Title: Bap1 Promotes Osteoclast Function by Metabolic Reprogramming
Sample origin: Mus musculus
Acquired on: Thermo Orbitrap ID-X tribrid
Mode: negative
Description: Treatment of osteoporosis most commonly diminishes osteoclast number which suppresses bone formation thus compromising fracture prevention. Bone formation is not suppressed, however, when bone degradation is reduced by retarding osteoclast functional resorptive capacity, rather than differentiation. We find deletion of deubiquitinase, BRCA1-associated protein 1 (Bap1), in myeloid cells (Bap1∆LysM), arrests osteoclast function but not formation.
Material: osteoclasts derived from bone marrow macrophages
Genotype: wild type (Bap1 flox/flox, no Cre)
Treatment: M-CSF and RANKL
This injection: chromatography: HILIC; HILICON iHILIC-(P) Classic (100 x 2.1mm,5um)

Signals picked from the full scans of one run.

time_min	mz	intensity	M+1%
2.18	126.020	3.3e3	-
2.21	171.066	3.2e4	-
2.21	127.076	7.4e3	-
2.24	116.928	5.6e4	-
2.24	165.019	4.2e4	8
2.24	247.094	3.9e4	-
2.24	128.032	1.1e4	-
2.24	388.184	6.0e3	-
2.24	246.056	6.0e3	-
2.24	358.173	5.7e3	-
2.24	257.078	4.7e3	-
2.24	150.017	4.5e3	-
2.24	144.975	4.2e3	-
2.24	373.173	3.7e3	-
2.24	215.104	3.7e3	-
2.24	129.032	3.5e3	-
2.24	506.226	2.1e3	-
2.27	290.136	2.1e4	14
2.27	391.162	1.0e4	-
2.27	498.340	1.0e4	39
2.27	414.200	8.0e3	-
2.27	473.237	7.8e3	-
2.27	391.183	3.7e3	-
2.27	277.129	3.0e3	-
2.27	409.173	2.8e3	-
2.27	212.018	2.2e3	-
2.27	182.013	2.1e3	-
2.30	498.343	1.1e4	35
2.30	189.040	9.7e3	-
2.30	467.226	6.3e3	-
2.30	92.022	5.7e3	-
2.30	127.051	5.4e3	-
2.30	101.061	5.4e3	-
2.30	154.087	5.3e3	-
2.30	252.107	4.6e3	-
2.30	249.063	4.5e3	-
2.30	125.900	4.5e3	-
2.30	459.222	4.1e3	-
2.30	173.045	4.1e3	-
2.30	369.178	3.7e3	-
2.30	368.146	3.6e3	-
2.30	124.052	2.6e3	-
2.33	95.980	3.6e4	-
2.33	272.125	1.3e4	-
2.33	462.200	1.3e4	25
2.33	175.018	1.1e4	-
2.33	353.183	1.1e4	-
2.33	176.002	5.5e3	-
2.33	276.932	4.9e3	-
2.33	428.217	4.3e3	-
2.33	336.327	4.2e3	-
2.33	137.024	4.0e3	-
2.33	208.029	3.8e3	-
2.33	582.290	3.7e3	-
2.33	253.050	3.6e3	-
2.33	213.150	3.2e3	-
2.33	88.988	2.9e3	-
2.33	151.041	2.4e3	-
2.33	482.238	2.2e3	-
2.33	179.055	2.1e3	-
2.33	410.205	2.0e3	-
2.36	75.009	3.4e4	-
2.36	96.977	2.5e4	-
2.36	454.231	1.5e4	-
2.36	385.282	3.7e3	-
2.36	212.104	3.2e3	-
2.36	519.246	3.1e3	-
2.36	427.219	2.8e3	-
2.36	229.119	2.3e3	-
2.36	137.072	2.2e3	-
2.36	199.061	2.0e3	-
2.39	255.089	9.4e3	-
2.39	398.205	5.6e3	-
2.39	441.210	3.0e3	-
2.39	213.106	2.2e3	-
2.41	114.936	4.7e4	-
2.41	137.986	5.0e3	-
2.41	171.848	2.2e3	-
2.44	116.929	5.5e4	-
2.44	101.036	3.6e3	-
2.47	75.009	3.0e4	-
2.47	92.025	2.3e4	-
2.47	533.184	1.8e4	31
2.47	134.052	8.0e3	-
2.47	405.178	5.5e3	-
2.47	267.087	4.3e3	-
2.47	448.041	4.0e3	-
2.47	360.123	3.5e3	-
2.47	300.040	3.0e3	-
2.47	228.205	2.7e3	-
2.47	164.035	2.4e3	-
2.47	225.055	2.4e3	-
2.47	112.053	1.9e3	-
2.50	135.044	4.6e4	-
2.50	134.050	2.7e4	-
2.50	346.015	1.4e4	-
2.50	140.919	9.7e3	-
2.50	329.085	9.1e3	-
2.50	155.071	5.8e3	-
2.50	134.036	4.7e3	-
2.50	304.063	3.2e3	-
2.50	103.004	3.1e3	-
2.50	72.993	1.9e3	-
2.53	395.132	2.6e4	22
2.53	91.040	2.6e4	-
2.53	348.013	1.6e4	-
2.53	312.095	1.4e4	-
2.53	142.917	1.1e4	-
2.53	302.066	1.1e4	-
2.53	541.174	9.0e3	-
2.53	114.020	9.0e3	-
2.53	288.071	7.0e3	-
2.53	169.849	6.5e3	-
2.53	430.195	5.7e3	-
2.53	167.851	4.6e3	-
2.53	136.077	3.0e3	-
2.53	132.020	3.0e3	-
2.53	450.201	2.1e3	-
2.53	111.056	2.0e3	-
2.53	559.251	1.7e3	-
2.56	134.050	2.5e4	-
2.56	533.188	2.0e4	27
2.56	402.200	7.5e3	-
2.56	151.061	6.3e3	-
2.56	197.043	6.2e3	-
2.56	473.238	5.3e3	-
2.56	130.041	5.3e3	-
2.56	293.101	4.7e3	-
2.56	477.177	3.5e3	-
2.56	469.242	3.4e3	-
2.56	178.844	2.9e3	-
2.56	388.073	2.8e3	-
2.56	273.135	2.4e3	-
2.59	231.088	2.1e3	-
2.59	317.161	1.9e3	-
2.62	95.980	3.2e4	-
2.62	391.163	9.0e3	-
2.62	208.119	5.6e3	-
2.62	432.211	5.6e3	-
2.62	97.066	3.3e3	-
2.62	146.926	3.2e3	-
2.62	161.082	3.1e3	-
2.62	205.072	2.9e3	-
2.62	253.087	2.9e3	-
2.62	441.210	2.8e3	-
2.62	524.245	2.3e3	-
2.62	282.993	1.8e3	-
2.64	146.046	5.8e4	-
2.64	154.947	1.4e4	-
2.64	93.035	4.5e3	-
2.64	261.117	4.2e3	-
2.64	523.242	4.1e3	-
2.64	129.092	2.9e3	-
2.64	322.141	2.8e3	-
2.64	193.072	2.5e3	-
2.64	100.926	1.7e3	-
2.67	155.002	5.4e4	-
2.67	88.040	2.0e4	-
2.67	313.152	1.1e4	-
2.67	299.202	7.2e3	-
2.67	141.021	4.6e3	-
2.67	156.001	3.8e3	-
2.67	301.217	3.0e3	-
2.67	455.234	2.8e3	-
2.67	151.042	2.8e3	-
2.67	117.037	2.6e3	-
2.67	285.271	2.4e3	-
2.67	443.252	2.2e3	-
2.67	99.009	2.1e3	-
2.67	135.066	2.1e3	-
2.67	410.205	1.8e3	-
2.70	172.958	1.2e4	-
2.70	303.233	4.3e3	-
2.70	225.099	3.6e3	-
2.70	185.118	3.0e3	-
2.73	91.030	2.9e4	-
2.73	306.058	2.9e4	-
2.73	372.105	1.7e4	-
2.73	99.926	1.4e4	-
2.73	117.929	9.0e3	-
2.73	100.986	7.8e3	-
2.73	390.115	4.4e3	-
2.73	174.957	2.2e3	-
2.73	126.056	2.1e3	-
2.76	155.002	5.7e4	-
2.76	95.980	3.6e4	-
2.76	487.131	9.8e3	-
2.76	585.342	5.6e3	58
2.76	93.019	4.3e3	-
2.76	185.155	2.9e3	-
2.76	112.017	2.6e3	-
2.76	227.165	2.5e3	-
2.76	153.030	2.5e3	-
2.76	255.197	1.6e3	-
2.79	76.970	5.5e4	-
2.79	93.009	3.1e4	-
2.79	110.025	2.8e4	-
2.79	286.068	2.7e4	11
2.79	122.025	8.0e3	-
2.79	152.035	8.0e3	-
